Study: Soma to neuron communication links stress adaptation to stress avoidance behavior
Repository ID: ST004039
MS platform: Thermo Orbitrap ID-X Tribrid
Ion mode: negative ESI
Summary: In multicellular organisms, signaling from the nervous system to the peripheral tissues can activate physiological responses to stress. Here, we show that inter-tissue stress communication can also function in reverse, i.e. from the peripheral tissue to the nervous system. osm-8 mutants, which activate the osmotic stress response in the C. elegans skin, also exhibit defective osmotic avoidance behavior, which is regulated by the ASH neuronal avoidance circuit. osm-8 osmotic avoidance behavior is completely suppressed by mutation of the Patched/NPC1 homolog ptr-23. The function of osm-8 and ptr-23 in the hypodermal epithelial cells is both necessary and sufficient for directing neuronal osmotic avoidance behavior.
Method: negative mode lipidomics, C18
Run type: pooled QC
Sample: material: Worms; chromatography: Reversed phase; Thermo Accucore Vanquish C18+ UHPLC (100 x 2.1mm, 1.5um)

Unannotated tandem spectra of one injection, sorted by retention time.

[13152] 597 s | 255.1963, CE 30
WEAK (≤ 5 %): 62.952. VERY STRONG (> 50 %): 255.197.

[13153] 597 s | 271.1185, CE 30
MEDIUM (5–20 %): 198.801. STRONG (20–50 %): 227.130 139.075 59.014. VERY STRONG (> 50 %): 271.121 87.009.

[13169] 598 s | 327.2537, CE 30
MEDIUM (5–20 %): 234.987. STRONG (20–50 %): 309.243 113.061. VERY STRONG (> 50 %): 327.257 59.014.

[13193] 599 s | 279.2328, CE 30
MEDIUM (5–20 %): 211.286 143.356 114.291 110.082 105.206 88.212 59.014 54.849. VERY STRONG (> 50 %): 279.233.

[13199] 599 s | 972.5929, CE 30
MEDIUM (5–20 %): 761.779 334.703 301.217 261.078. VERY STRONG (> 50 %): 141.017.

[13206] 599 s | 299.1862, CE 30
STRONG (20–50 %): 113.061 87.009 85.030 59.014. VERY STRONG (> 50 %): 299.189 217.003.

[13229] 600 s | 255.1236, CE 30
VERY STRONG (> 50 %): 255.125 74.072.

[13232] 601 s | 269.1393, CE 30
VERY STRONG (> 50 %): 97.066.

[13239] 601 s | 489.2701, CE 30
VERY STRONG (> 50 %): 489.276 87.009 79.202 59.014 53.813.

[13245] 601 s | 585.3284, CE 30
WEAK (≤ 5 %): 160.086. VERY STRONG (> 50 %): 159.085.

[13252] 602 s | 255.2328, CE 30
WEAK (≤ 5 %): 87.008. VERY STRONG (> 50 %): 255.232.

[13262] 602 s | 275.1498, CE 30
STRONG (20–50 %): 87.009. VERY STRONG (> 50 %): 275.152 59.014.

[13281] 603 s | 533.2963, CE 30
STRONG (20–50 %): 271.030 97.066 67.035. VERY STRONG (> 50 %): 59.014.

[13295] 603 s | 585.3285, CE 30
MEDIUM (5–20 %): 161.080. STRONG (20–50 %): 160.087. VERY STRONG (> 50 %): 159.085.

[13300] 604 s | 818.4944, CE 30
MEDIUM (5–20 %): 736.490 302.223 257.229 196.039 145.889 126.856. VERY STRONG (> 50 %): 301.217 255.233.

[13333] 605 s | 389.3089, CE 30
MEDIUM (5–20 %): 99.044 60.905. VERY STRONG (> 50 %): 59.014.

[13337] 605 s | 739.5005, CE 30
MEDIUM (5–20 %): 393.714 262.178 166.146. STRONG (20–50 %): 301.218 288.294 258.234 257.238. VERY STRONG (> 50 %): 303.225 302.221 277.218 256.237 255.234.

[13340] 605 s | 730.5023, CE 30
MEDIUM (5–20 %): 281.245 280.235 279.233 241.214 145.051 87.009. STRONG (20–50 %): 730.513 268.238 255.233 254.224 253.217. VERY STRONG (> 50 %): 267.233.

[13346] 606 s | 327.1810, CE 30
STRONG (20–50 %): 117.859. VERY STRONG (> 50 %): 309.243 59.014.

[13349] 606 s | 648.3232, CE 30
VERY STRONG (> 50 %): 537.650 484.969 484.674 172.200 164.108.

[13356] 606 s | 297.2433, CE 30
WEAK (≤ 5 %): 59.014. VERY STRONG (> 50 %): 297.243.

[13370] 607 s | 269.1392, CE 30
VERY STRONG (> 50 %): 70.078.

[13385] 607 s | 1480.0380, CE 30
MEDIUM (5–20 %): 666.860 472.771. VERY STRONG (> 50 %): 736.500 301.218 255.234.

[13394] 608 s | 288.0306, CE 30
WEAK (≤ 5 %): 228.980 121.990 81.914. MEDIUM (5–20 %): 227.973 203.974 185.963. VERY STRONG (> 50 %): 59.014.

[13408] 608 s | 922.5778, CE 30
MEDIUM (5–20 %): 775.265 277.222. VERY STRONG (> 50 %): 141.017.

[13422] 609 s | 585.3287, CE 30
WEAK (≤ 5 %): 160.087. VERY STRONG (> 50 %): 159.085.

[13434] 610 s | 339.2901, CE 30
VERY STRONG (> 50 %): 122.961 95.894 58.959.

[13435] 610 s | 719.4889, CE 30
VERY STRONG (> 50 %): 361.135 359.838 299.874 227.080 168.043.

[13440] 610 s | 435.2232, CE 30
STRONG (20–50 %): 125.837 111.998 67.043 57.034. VERY STRONG (> 50 %): 59.014.

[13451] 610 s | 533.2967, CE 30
VERY STRONG (> 50 %): 460.462 194.312 64.556 60.810 59.014.

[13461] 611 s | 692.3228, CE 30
VERY STRONG (> 50 %): 541.582 402.193 164.855 111.141.

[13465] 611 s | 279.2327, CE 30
MEDIUM (5–20 %): 118.430. VERY STRONG (> 50 %): 279.232.

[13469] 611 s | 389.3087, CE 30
MEDIUM (5–20 %): 264.825 263.131 87.009. VERY STRONG (> 50 %): 59.014.

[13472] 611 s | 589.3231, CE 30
WEAK (≤ 5 %): 573.307 464.772 312.212 229.775. MEDIUM (5–20 %): 162.086. STRONG (20–50 %): 160.087. VERY STRONG (> 50 %): 161.080 159.085.

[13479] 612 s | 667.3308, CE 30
MEDIUM (5–20 %): 241.087 241.009 146.830 142.142 97.067. VERY STRONG (> 50 %): 607.316 159.085.

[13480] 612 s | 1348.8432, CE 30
STRONG (20–50 %): 1209.028 1005.576 821.454 371.900 152.004. VERY STRONG (> 50 %): 301.218 281.250.

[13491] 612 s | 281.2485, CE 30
WEAK (≤ 5 %): 167.657. VERY STRONG (> 50 %): 281.249.

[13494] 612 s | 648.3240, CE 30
VERY STRONG (> 50 %): 282.840 226.376 134.871 131.388 73.577.

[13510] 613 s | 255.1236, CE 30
VERY STRONG (> 50 %): 255.124 87.009.

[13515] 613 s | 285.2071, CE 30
STRONG (20–50 %): 267.199 87.009 59.014. VERY STRONG (> 50 %): 285.206.

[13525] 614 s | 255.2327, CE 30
WEAK (≤ 5 %): 255.260 255.162 255.123. MEDIUM (5–20 %): 255.197. VERY STRONG (> 50 %): 255.232.

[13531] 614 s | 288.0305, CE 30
WEAK (≤ 5 %): 228.981. MEDIUM (5–20 %): 227.973 203.973 185.963. VERY STRONG (> 50 %): 59.014.

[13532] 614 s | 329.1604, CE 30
STRONG (20–50 %): 154.849 87.009 68.940. VERY STRONG (> 50 %): 329.163 143.072 59.014.

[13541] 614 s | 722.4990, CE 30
VERY STRONG (> 50 %): 719.185 163.793 104.982 102.485.

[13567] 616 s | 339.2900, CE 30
MEDIUM (5–20 %): 241.741 87.894 59.014. VERY STRONG (> 50 %): 339.288.

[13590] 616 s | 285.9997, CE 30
STRONG (20–50 %): 162.446 81.795 64.140 50.461. VERY STRONG (> 50 %): 59.014.

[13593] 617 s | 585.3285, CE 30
WEAK (≤ 5 %): 160.086. VERY STRONG (> 50 %): 159.085.

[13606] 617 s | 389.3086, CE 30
MEDIUM (5–20 %): 287.020 113.061 87.009. VERY STRONG (> 50 %): 59.014.

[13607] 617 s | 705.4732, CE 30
VERY STRONG (> 50 %): 556.039 368.951 311.181 137.861.

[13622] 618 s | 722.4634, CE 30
VERY STRONG (> 50 %): 280.598 121.899 95.504.

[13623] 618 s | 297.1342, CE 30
VERY STRONG (> 50 %): 114.962.
